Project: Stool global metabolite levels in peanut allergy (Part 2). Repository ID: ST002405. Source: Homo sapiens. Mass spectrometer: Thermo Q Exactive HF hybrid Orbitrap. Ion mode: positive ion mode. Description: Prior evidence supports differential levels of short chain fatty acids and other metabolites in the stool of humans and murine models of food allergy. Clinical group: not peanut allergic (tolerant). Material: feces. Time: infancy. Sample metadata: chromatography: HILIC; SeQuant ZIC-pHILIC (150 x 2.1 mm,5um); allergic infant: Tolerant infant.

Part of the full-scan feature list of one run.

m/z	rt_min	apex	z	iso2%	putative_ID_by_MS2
372.2407	3.31	2.7e6	2	-
476.3070	3.34	7.6e6	1	2
175.0903	3.34	2.1e6	-	-
149.1176	3.34	2.1e6	-	-	C7H17O3+
477.3086	3.34	8.5e5	1	-
295.1662	3.34	8.4e5	1	-
682.4219	3.34	8.2e5	1	-
166.1442	3.34	7.9e5	-	-
215.1181	3.37	2.1e7	1	-
432.2806	3.37	1.6e7	1	1
410.1748	3.37	2.3e6	1	-
394.7571	3.37	1.8e6	-	-
726.4491	3.37	9.1e5	1	-
295.1646	3.37	7.3e5	1	-
221.0745	3.40	1.8e7	1	2	2-(4-Morpholinyl)benzothiazole, C11H12N2OS [M+H]+
274.1439	3.40	3.2e6	1	-
174.0951	3.40	9.5e5	-	-
389.2571	3.40	9.3e5	-	-
388.2543	3.43	1.5e7	1	-	C16H34O9 [M+NH4]+
177.1123	3.43	1.0e7	1	-
179.0640	3.43	6.3e6	1	2
218.0849	3.43	5.4e6	1	-	C9H16NO3S+
159.1131	3.43	4.7e6	-	-
194.1390	3.43	2.4e6	-	-	C8H20NO4+
222.1127	3.43	2.2e6	1	-
245.1862	3.43	1.6e6	1	-
355.2640	3.43	9.1e5	1	-
304.1549	3.43	9.0e5	-	-
201.1236	3.43	7.2e5	-	-
271.1654	3.47	2.1e7	1	-
344.2281	3.47	1.3e7	1	-	C14H30O8 [M+NH4]+
157.1338	3.47	3.9e6	-	-
156.1387	3.47	2.1e6	-	-
490.2820	3.47	1.2e6	1	-
190.0898	3.50	3.9e7	1	2	C8H16NO2S+
424.3058	3.50	3.2e7	1	-
300.2019	3.50	9.2e6	1	62	C12H26O7 [M+NH4]+
830.5780	3.50	1.0e6	1	-
316.2485	3.50	8.4e5	1	-
353.2478	3.50	8.3e5	1	-
